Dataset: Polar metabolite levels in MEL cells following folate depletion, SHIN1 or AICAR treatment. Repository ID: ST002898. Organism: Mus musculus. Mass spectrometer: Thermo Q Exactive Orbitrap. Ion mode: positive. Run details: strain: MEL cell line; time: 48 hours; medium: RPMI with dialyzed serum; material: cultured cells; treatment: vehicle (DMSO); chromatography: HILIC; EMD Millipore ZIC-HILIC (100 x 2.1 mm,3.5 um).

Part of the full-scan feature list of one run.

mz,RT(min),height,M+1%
113.071,4.49,5.2e7,5
118.066,4.49,4.7e6,-
214.119,4.49,2.8e6,-
370.135,4.49,2.8e6,14
141.114,4.54,2.1e7,6
191.067,4.54,4.5e6,6
217.082,4.56,7.4e7,9
199.072,4.56,2.0e7,10
167.045,4.56,3.5e6,10
137.035,4.56,2.7e6,8
173.092,4.58,1.2e7,8
261.108,4.58,2.8e6,10
239.139,4.63,2.2e6,-
447.106,4.65,2.1e6,-
113.071,4.68,2.9e7,6
240.072,4.70,7.6e7,8
245.027,4.70,2.8e7,8
205.035,4.70,1.7e7,7
382.079,4.70,8.5e6,11
188.056,4.70,3.9e6,7
410.110,4.70,3.2e6,13
261.001,4.70,2.8e6,-
381.083,4.70,2.1e6,-
470.095,4.73,2.4e7,17
220.118,4.73,7.4e6,10
289.056,4.73,6.8e6,-
469.099,4.73,5.7e6,-
475.051,4.73,5.3e6,17
118.066,4.73,5.2e6,-
278.087,4.73,5.0e6,11
354.103,4.73,3.4e6,15
155.045,4.77,3.2e6,-
113.071,4.84,2.2e7,-
628.175,4.84,4.2e6,17
128.101,4.84,4.0e6,-
344.045,4.84,2.9e6,-
192.087,4.84,2.3e6,-
267.009,4.84,2.2e6,-
398.151,4.89,2.6e6,8
220.045,4.89,2.1e6,-
176.114,4.92,1.6e8,-
129.105,4.92,6.2e7,-
175.111,4.92,1.2e7,-
166.087,4.92,1.0e7,10
120.081,4.92,5.4e6,9
111.081,4.92,3.4e6,-
201.087,4.94,3.5e7,9
150.076,5.06,2.5e6,6
148.061,5.08,2.9e7,-
253.117,5.08,3.5e6,-
254.125,5.09,5.2e6,12
183.077,5.23,2.3e6,9
132.102,5.25,2.5e6,-
120.066,5.27,9.8e6,-
282.119,5.27,5.3e6,12
139.119,5.27,4.4e6,-
130.159,5.27,2.8e6,10
173.092,5.35,2.4e8,-
247.093,5.35,8.2e6,10
174.096,5.39,1.9e7,-
155.082,5.39,6.0e6,7
130.069,5.42,8.0e6,2
86.097,5.44,5.8e6,-
111.056,5.47,2.1e8,7
83.061,5.47,4.4e6,-
129.066,5.49,1.6e8,-
130.069,5.56,6.9e6,-
308.098,5.61,5.8e6,14
159.077,5.63,8.2e6,6
206.054,5.63,3.6e6,-
184.072,5.63,3.3e6,8
230.114,5.66,2.0e6,13
192.087,5.73,5.4e6,8
171.124,5.75,2.2e6,7
162.076,5.83,2.1e7,-
130.050,5.88,3.5e6,5
186.076,5.90,2.4e6,9
173.056,5.92,8.4e6,7
195.038,5.92,2.2e6,6
304.151,5.95,3.6e6,13
311.168,5.95,2.0e6,7
139.119,6.00,4.1e7,0
132.102,6.00,4.0e7,7
231.098,6.00,1.2e7,9
86.097,6.02,1.2e7,-
92.110,6.04,6.9e6,-
118.086,6.07,4.8e6,-
307.114,6.12,3.3e6,17
259.093,6.12,2.6e6,13
102.055,6.16,1.5e7,-
125.071,6.16,2.3e6,-
277.103,6.19,3.1e6,-
192.051,6.19,2.7e6,8
131.082,6.21,2.1e6,-
113.071,6.24,1.3e7,5
185.092,6.24,8.6e6,8
111.056,6.24,4.5e6,-
143.082,6.24,3.3e6,-
217.082,6.24,3.0e6,8
171.077,6.24,2.9e6,8
221.113,6.24,2.6e6,7
282.120,6.24,2.1e6,11
292.114,6.26,3.5e6,11
125.071,6.28,4.1e6,-
142.098,6.36,5.1e6,9
125.071,6.36,5.0e6,-
138.076,6.36,2.9e6,5
120.066,6.38,2.9e7,-
141.066,6.38,3.5e6,-
203.103,6.40,2.8e8,9
102.055,6.40,2.9e7,-
156.072,6.40,6.8e6,-
138.076,6.45,2.5e6,-
222.098,6.55,6.0e6,10
138.076,6.55,2.6e6,-
119.082,6.55,2.2e6,-
186.076,6.55,2.2e6,-
204.087,6.57,5.2e6,8
244.079,6.57,3.0e6,9
341.156,6.57,2.5e6,14
102.055,6.60,2.5e7,-
159.077,6.64,4.1e7,7
141.066,6.64,3.1e7,7
230.103,6.64,2.6e6,9
236.064,6.64,2.1e6,10
123.056,6.64,2.1e6,8
214.083,6.67,2.3e6,9
212.095,6.72,1.9e7,-
173.092,6.72,2.1e6,-
146.045,6.91,3.0e6,6
202.119,6.99,6.7e6,-
129.102,7.01,9.6e6,6
173.056,7.01,5.3e6,7
307.114,7.01,4.6e6,13
195.038,7.01,3.9e6,7
146.165,7.15,4.3e6,7
170.129,7.19,4.6e6,9
165.051,7.19,2.4e6,10
201.040,7.23,3.7e6,9
124.100,7.27,2.2e7,-
271.093,7.27,2.1e7,11
130.050,7.27,5.3e6,6
204.051,7.27,5.0e6,-
231.098,7.27,4.8e6,11
77.091,7.27,4.7e6,-
118.086,7.27,4.1e6,-
190.108,7.27,2.9e6,-
186.040,7.27,2.9e6,-
205.119,7.27,2.8e6,-
201.087,7.27,2.8e6,-
157.061,7.30,7.6e6,6
129.018,7.30,6.6e6,6
211.022,7.30,3.2e6,-
143.034,7.30,2.7e6,-
228.098,7.30,2.4e6,-
122.085,7.34,9.7e7,-
189.040,7.34,2.4e7,8
195.062,7.34,4.7e6,-
121.081,7.34,3.5e6,-
116.066,7.34,3.4e6,-
134.061,7.34,3.3e6,-
160.024,7.34,3.2e6,-
116.075,7.34,3.0e6,-
306.082,7.34,2.7e6,12
143.045,7.34,2.6e6,-
178.035,7.34,2.2e6,-
116.071,7.42,5.6e8,0
117.074,7.42,3.4e7,2
70.065,7.42,1.1e7,6
75.076,7.42,3.0e6,-
177.051,7.46,7.7e6,7
292.114,7.46,6.7e6,9
116.067,7.46,4.0e6,-
194.103,7.46,2.3e6,8
145.025,7.49,3.4e6,6
247.093,7.57,5.3e7,10
261.108,7.57,1.5e7,11
122.082,7.57,5.0e6,5
176.056,7.61,3.5e6,6
192.051,7.61,3.4e6,-
192.109,7.65,4.4e7,-
182.082,7.65,2.1e7,9
174.085,7.65,7.8e6,-
145.100,7.65,7.1e6,-
263.076,7.65,4.7e6,12
165.055,7.65,4.3e6,9
136.076,7.65,3.5e6,9
191.106,7.65,2.7e6,-
354.103,7.74,2.4e7,13
189.087,7.76,2.6e7,7
206.103,7.76,1.4e7,9
217.082,7.76,9.0e6,8
225.072,7.76,5.3e6,6
230.027,7.76,4.8e6,6
190.035,7.76,4.0e6,6
171.077,7.76,3.3e6,7
208.046,7.76,2.9e6,6
89.035,7.80,2.7e7,-
376.086,7.80,4.5e6,11
257.077,7.84,4.4e6,11
257.027,7.84,2.8e6,8
154.057,7.87,2.5e6,-
252.072,7.87,2.0e6,10
89.035,7.91,8.5e7,2
162.113,7.91,7.2e6,9
349.088,7.91,2.2e6,13
177.062,7.95,1.5e7,4
146.165,7.95,2.1e6,8
89.035,7.99,6.8e7,-
274.104,8.03,5.4e6,10
118.086,8.03,4.5e6,-
207.062,8.03,2.4e6,7
113.071,8.07,2.8e6,-
249.108,8.14,3.9e6,12
810.134,8.14,2.0e6,30
261.108,8.16,6.4e7,10
173.092,8.18,4.8e6,9
149.027,8.18,4.4e6,6
172.067,8.22,2.0e8,-
166.054,8.22,5.2e7,5
154.044,8.22,1.5e7,-
174.063,8.22,9.3e6,-
171.064,8.22,9.2e6,-
198.089,8.22,7.9e6,7
173.056,8.29,7.1e6,6
306.130,8.29,3.0e6,12
155.045,8.29,2.4e6,8
203.067,8.33,6.6e7,8
185.056,8.33,1.6e7,8
167.045,8.33,4.9e6,-
137.035,8.33,3.6e6,6
279.119,8.33,2.3e6,12
296.098,8.33,2.1e6,-
234.077,8.37,2.0e6,-
178.071,8.41,4.9e7,7
247.058,8.41,2.3e7,6
159.027,8.41,2.0e7,5
344.091,8.41,4.7e6,13
171.113,8.41,4.3e6,-
160.061,8.41,3.1e6,5
204.087,8.41,2.7e6,-
269.040,8.41,2.3e6,7
319.009,8.43,2.2e6,9
314.054,8.44,9.1e6,8
154.071,8.44,3.2e6,-
295.051,8.44,3.0e6,16
320.098,8.46,3.3e6,14
298.094,8.48,2.2e7,8
333.093,8.48,5.8e6,14
297.098,8.48,5.6e6,-
254.070,8.48,4.5e6,10
254.051,8.48,4.3e6,8
305.098,8.48,2.5e6,10
104.107,8.48,2.4e6,-
303.050,8.52,5.8e6,9
235.093,8.52,2.3e6,11
331.078,8.54,4.6e6,12
247.140,8.56,3.7e6,10
212.095,8.60,6.3e7,7
147.029,8.60,7.2e6,-
147.040,8.60,4.1e6,-
174.040,8.60,4.0e6,7
233.077,8.60,3.8e6,-
234.061,8.60,3.7e6,-
148.061,8.60,3.5e6,-
192.051,8.60,2.8e6,-
239.139,8.60,2.7e6,13
201.087,8.60,2.4e6,11
277.103,8.60,2.3e6,11
291.052,8.60,2.1e6,9
308.079,8.60,2.1e6,10
195.062,8.60,2.0e6,-
338.342,8.61,2.1e6,23
219.098,8.63,6.1e7,9
166.071,8.63,6.1e6,6
221.113,8.63,4.6e6,11
104.071,8.63,3.4e6,-
230.027,8.63,2.3e6,-
232.043,8.63,2.0e6,-
102.055,8.67,3.2e6,6
120.066,8.71,1.8e7,5
125.076,8.71,1.4e7,-
276.191,8.73,2.4e6,13
156.077,8.79,1.8e7,7
165.088,8.79,1.2e7,-
225.048,8.79,4.2e6,9
203.067,8.82,3.6e7,7
185.056,8.82,4.4e6,8
402.133,8.84,2.1e6,14
90.055,8.86,9.8e6,-
132.077,8.86,3.5e6,-
114.055,8.86,2.0e6,-
336.088,8.88,3.7e6,-
441.163,8.90,4.6e7,19
258.125,8.90,7.5e6,-
258.122,8.90,5.3e6,-
86.060,8.90,5.1e6,-
258.110,8.94,1.3e9,9
132.066,8.94,1.4e8,5
515.214,8.94,1.7e7,18
362.084,8.94,1.1e7,10
104.107,8.94,7.5e6,-
129.066,8.94,7.0e6,-
262.103,8.94,5.2e6,25
125.000,8.94,3.1e6,-
361.088,8.94,2.6e6,-
280.092,8.95,1.4e7,9
284.106,8.95,6.8e6,13
259.108,8.97,4.3e6,-
258.092,8.97,3.5e6,-
184.074,8.97,3.4e6,-
94.062,8.97,2.7e6,-
258.133,8.97,2.1e6,-
129.066,9.05,1.6e7,5
154.057,9.09,6.7e6,-
177.051,9.09,4.9e6,6
217.130,9.09,4.6e6,11
187.035,9.13,4.6e6,6
146.093,9.20,6.6e6,6
170.058,9.20,5.4e6,4
348.071,9.20,5.1e6,9
169.059,9.24,3.8e6,-
147.077,9.28,2.8e8,6
130.050,9.28,1.9e8,0
131.053,9.28,9.9e6,2
84.045,9.28,9.3e6,4
101.071,9.28,2.8e6,-
148.074,9.28,2.2e6,4
332.562,9.30,1.8e7,25
664.117,9.32,3.1e7,22
542.070,9.32,2.3e6,14
243.098,9.35,8.3e6,10
123.056,9.35,8.3e6,7
249.108,9.35,6.7e6,9
87.055,9.35,3.1e6,-
177.040,9.39,4.1e6,-
133.061,9.43,6.7e7,5
155.043,9.43,8.7e6,4
116.034,9.43,5.4e6,5
87.055,9.43,5.3e6,3
233.077,9.47,4.7e6,7
268.103,9.47,2.3e6,11
90.055,9.51,7.7e6,3
136.061,9.51,7.6e6,4
277.103,9.53,6.1e6,11
132.066,9.54,4.9e6,5
104.071,9.54,4.8e6,5
162.076,9.54,4.0e6,6
166.071,9.54,4.0e6,5
118.086,9.54,3.7e6,-
190.071,9.54,3.0e6,-
239.139,9.54,2.1e6,12
148.061,9.58,1.3e7,-
120.066,9.62,2.7e6,5
106.050,9.62,2.2e6,-
308.091,9.66,6.5e6,11
76.039,9.70,3.9e6,-
175.072,9.70,3.0e6,-
252.108,9.70,2.6e6,8
298.097,9.70,2.5e6,9
399.145,9.72,4.9e7,16
216.063,9.74,6.1e6,6
102.055,9.77,1.1e7,5
184.064,9.77,2.6e6,-
170.043,9.77,2.4e6,-
148.061,9.81,3.8e8,6
130.050,9.81,9.1e7,5
84.045,9.81,1.4e7,4
154.075,9.81,6.3e6,-
258.110,9.85,3.4e6,-
184.081,9.85,2.6e6,-
148.067,9.85,2.4e6,-
184.074,9.89,8.1e8,5
367.140,9.89,4.0e7,11
206.056,9.89,7.5e6,7
125.000,9.89,2.6e6,-
185.071,9.89,2.4e6,-
427.107,9.91,2.3e6,21
262.051,9.96,2.6e7,-
134.045,10.00,6.1e6,5
146.165,10.08,5.2e6,7
188.053,10.08,3.9e6,-
175.072,10.12,2.0e6,7
428.037,10.15,8.5e6,12
120.066,10.15,5.7e6,5
339.070,10.17,7.5e6,9
166.071,10.19,1.8e8,6
250.092,10.19,5.0e6,9
608.090,10.27,1.2e7,20
245.113,10.27,1.0e7,10
204.087,10.27,5.2e6,8
522.133,10.27,3.3e6,19
261.570,10.29,3.7e6,19
293.098,10.40,4.1e6,10
231.098,10.46,9.4e6,10
249.046,10.46,3.1e6,-
296.098,10.65,2.4e6,10
314.108,10.69,4.9e6,11
308.091,10.69,4.0e6,-
230.066,10.69,3.6e6,11
